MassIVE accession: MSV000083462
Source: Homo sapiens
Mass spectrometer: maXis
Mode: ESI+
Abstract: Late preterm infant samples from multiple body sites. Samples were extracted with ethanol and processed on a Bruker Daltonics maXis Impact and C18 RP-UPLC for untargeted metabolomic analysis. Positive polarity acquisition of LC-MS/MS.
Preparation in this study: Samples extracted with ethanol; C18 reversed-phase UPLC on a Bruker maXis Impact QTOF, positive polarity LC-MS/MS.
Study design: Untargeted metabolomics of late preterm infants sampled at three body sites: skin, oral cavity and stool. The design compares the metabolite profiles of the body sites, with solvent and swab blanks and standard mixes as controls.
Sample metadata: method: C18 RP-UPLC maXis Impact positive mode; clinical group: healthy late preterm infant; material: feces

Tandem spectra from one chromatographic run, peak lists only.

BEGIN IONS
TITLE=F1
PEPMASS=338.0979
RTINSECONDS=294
99.079 27
105.030 44
107.083 25
111.076 36
130.996 35
145.094 27
147.074 26
149.007 31
153.086 30
181.071 29
199.079 59
215.014 49
227.067 25
245.060 41
263.071 27
285.054 31
336.210 28
338.098 100
END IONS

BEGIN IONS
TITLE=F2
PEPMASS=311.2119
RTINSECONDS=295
95.046 9
95.082 13
105.030 35
107.083 12
121.097 9
123.076 12
125.093 9
133.097 10
135.076 7
145.096 8
149.055 100
149.091 13
154.119 8
163.108 7
165.084 9
172.128 7
278.238 15
296.248 33
END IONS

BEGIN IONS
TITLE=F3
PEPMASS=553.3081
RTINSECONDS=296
125.095 5
184.068 5
194.111 71
195.112 9
239.129 10
279.199 21
280.201 6
307.192 100
308.197 21
314.255 9
319.149 5
335.187 17
336.188 7
337.098 7
351.203 5
538.366 5
550.290 9
551.298 28
END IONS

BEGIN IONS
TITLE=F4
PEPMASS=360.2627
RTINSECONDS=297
83.084 4
85.026 100
86.030 5
95.082 4
103.033 4
105.030 64
111.077 4
141.086 4
144.097 15
145.045 14
145.096 5
149.093 4
163.071 75
163.140 4
164.072 6
181.154 5
283.181 12
360.264 74
END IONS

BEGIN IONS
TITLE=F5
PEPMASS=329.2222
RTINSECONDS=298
93.066 6
95.083 4
105.030 24
107.082 6
109.098 9
121.097 4
125.091 7
133.096 5
139.106 9
141.088 5
149.055 100
151.107 7
155.100 8
157.118 13
193.116 8
211.126 6
275.193 5
293.201 12
END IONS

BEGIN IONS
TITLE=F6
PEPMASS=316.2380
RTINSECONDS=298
85.026 100
86.030 5
105.030 19
144.097 14
149.054 48
150.058 5
155.138 7
257.167 13
316.238 28
END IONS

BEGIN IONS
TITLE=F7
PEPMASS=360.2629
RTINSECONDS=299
83.083 4
85.026 83
93.070 6
103.035 4
105.030 80
106.033 8
107.083 5
125.056 5
144.096 19
145.045 15
149.053 5
151.110 6
153.086 6
163.069 100
164.073 16
181.152 6
283.181 11
360.263 76
END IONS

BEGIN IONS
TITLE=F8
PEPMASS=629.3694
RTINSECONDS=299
109.098 4
141.012 12
145.099 4
159.025 4
213.157 5
253.189 6
345.135 15
363.293 11
364.293 5
381.303 100
382.308 28
399.312 38
400.316 12
417.323 8
557.330 9
575.341 8
576.342 4
627.300 5
END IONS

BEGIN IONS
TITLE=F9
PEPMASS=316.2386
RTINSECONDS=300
85.026 100
86.030 5
95.083 3
105.030 35
106.033 5
144.097 13
149.055 92
150.059 10
155.139 7
257.167 9
316.239 20
END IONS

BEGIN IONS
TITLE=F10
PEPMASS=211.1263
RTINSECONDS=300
77.036 4
79.053 6
81.032 6
81.069 5
83.046 4
91.053 5
93.068 3
95.048 12
105.031 100
105.068 4
106.034 6
109.061 3
131.082 4
149.055 55
END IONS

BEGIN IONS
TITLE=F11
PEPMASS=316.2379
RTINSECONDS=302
85.026 13
105.030 41
140.102 5
149.055 100
150.058 14
158.112 4
316.240 3
END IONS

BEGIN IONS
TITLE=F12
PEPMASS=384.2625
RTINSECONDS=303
79.053 13
81.069 9
85.026 100
93.067 10
95.081 7
105.065 7
107.083 16
119.081 7
121.097 15
133.096 7
144.097 19
145.046 11
145.096 8
147.112 7
149.054 6
159.111 8
163.142 26
384.263 98
END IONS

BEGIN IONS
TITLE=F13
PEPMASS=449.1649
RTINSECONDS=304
97.097 5
121.096 4
125.091 9
139.107 9
171.097 3
189.105 5
203.121 6
227.119 12
233.068 4
241.134 9
245.131 13
259.147 11
333.084 27
334.086 5
429.235 5
447.225 11
447.260 5
449.164 100
END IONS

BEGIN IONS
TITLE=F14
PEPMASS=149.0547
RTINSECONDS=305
77.038 20
95.046 29
105.031 100
106.035 9
149.056 20
END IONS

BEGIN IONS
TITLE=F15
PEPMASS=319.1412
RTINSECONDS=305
91.051 5
95.082 7
97.063 8
105.030 13
106.034 6
119.085 7
121.059 9
125.094 8
131.082 5
133.100 8
149.056 19
150.057 18
151.061 14
197.009 6
197.108 19
215.015 6
274.205 7
319.141 100
END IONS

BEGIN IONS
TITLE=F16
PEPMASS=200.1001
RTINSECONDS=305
80.048 4
106.062 13
107.069 16
108.041 18
109.049 100
110.051 7
167.067 5
185.077 9
200.101 32
END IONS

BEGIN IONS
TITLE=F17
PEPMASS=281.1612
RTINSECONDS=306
96.043 9
105.029 19
107.046 22
107.081 12
117.068 9
119.081 15
130.073 9
133.060 28
135.074 10
147.074 9
183.074 10
199.067 17
200.071 10
210.178 100
211.068 56
211.179 10
215.014 10
225.084 9
END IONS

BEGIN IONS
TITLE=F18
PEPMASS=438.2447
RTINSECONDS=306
119.080 4
125.092 5
135.077 4
145.097 4
157.098 4
180.095 26
182.111 14
183.112 6
194.113 10
201.120 4
237.190 9
249.138 9
265.182 29
266.184 5
293.177 21
435.257 100
436.262 34
438.243 7
END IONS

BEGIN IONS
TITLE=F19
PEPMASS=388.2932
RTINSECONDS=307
85.026 81
86.030 7
107.080 7
109.098 6
111.078 5
121.096 7
125.093 6
135.113 5
139.105 6
144.097 18
145.098 6
147.112 7
191.171 11
209.182 12
215.016 5
311.210 23
312.215 6
388.293 100
END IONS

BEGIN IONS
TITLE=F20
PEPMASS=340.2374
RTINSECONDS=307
85.026 100
91.052 12
93.069 16
95.083 13
105.030 91
105.067 13
107.045 30
133.097 10
144.096 26
147.114 11
149.054 16
163.070 94
276.185 14
292.217 43
293.221 10
338.100 20
338.258 36
340.238 36
END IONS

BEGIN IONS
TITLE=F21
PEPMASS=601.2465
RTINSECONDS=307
261.100 9
285.115 11
299.129 100
300.133 28
301.141 3
303.123 6
365.124 24
366.127 5
END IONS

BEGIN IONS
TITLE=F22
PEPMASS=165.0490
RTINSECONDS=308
65.039 4
77.036 14
84.958 4
95.046 17
96.050 3
105.037 33
106.034 9
111.041 6
121.025 100
122.028 6
165.049 11
END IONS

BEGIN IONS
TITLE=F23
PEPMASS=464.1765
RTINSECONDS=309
105.030 11
149.019 23
149.055 100
150.058 9
193.079 6
END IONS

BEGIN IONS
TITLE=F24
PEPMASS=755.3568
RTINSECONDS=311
120.077 16
233.157 23
261.151 55
277.145 22
289.145 100
290.147 15
354.137 66
355.140 13
382.131 14
402.226 46
467.217 14
501.201 31
578.316 22
606.311 25
608.296 13
614.283 28
727.363 19
755.356 84
END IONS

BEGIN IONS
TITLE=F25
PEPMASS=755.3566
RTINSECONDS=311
120.076 16
233.157 25
261.151 62
277.144 20
289.145 100
290.149 17
301.145 13
354.137 64
382.132 16
402.226 37
467.218 16
495.210 14
501.200 32
578.315 16
606.310 23
614.281 25
727.363 20
755.356 74
END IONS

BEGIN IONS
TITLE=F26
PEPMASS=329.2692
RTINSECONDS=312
84.078 68
85.026 3
85.083 4
95.083 4
105.030 27
109.098 4
121.025 6
129.099 4
130.082 35
147.108 17
149.054 100
150.058 5
165.050 6
266.240 6
329.270 7
END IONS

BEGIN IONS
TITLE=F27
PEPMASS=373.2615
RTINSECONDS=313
119.082 7
133.096 7
145.096 16
147.111 8
159.112 17
161.127 7
173.126 8
185.126 10
199.141 14
213.156 15
227.172 13
239.172 14
245.145 14
254.195 21
255.200 9
273.176 10
355.252 100
356.255 22
END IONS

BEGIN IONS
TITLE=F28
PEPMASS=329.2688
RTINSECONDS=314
84.079 12
105.030 31
121.025 21
130.082 8
147.109 4
149.055 100
150.058 4
165.049 46
END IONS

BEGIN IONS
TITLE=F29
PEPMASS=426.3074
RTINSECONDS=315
95.082 11
109.098 10
123.112 9
125.090 10
133.095 13
135.074 11
145.096 11
147.112 12
149.090 11
157.096 12
159.114 11
180.986 15
199.142 12
213.156 14
221.149 9
242.203 11
355.251 100
356.258 34
END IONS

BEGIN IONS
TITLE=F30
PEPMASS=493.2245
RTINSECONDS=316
105.031 9
109.061 12
125.093 14
147.111 8
149.056 13
167.065 10
183.098 11
227.122 9
245.128 11
249.100 56
250.103 9
261.099 14
305.122 11
490.241 12
490.279 9
491.244 22
491.283 44
493.226 100
END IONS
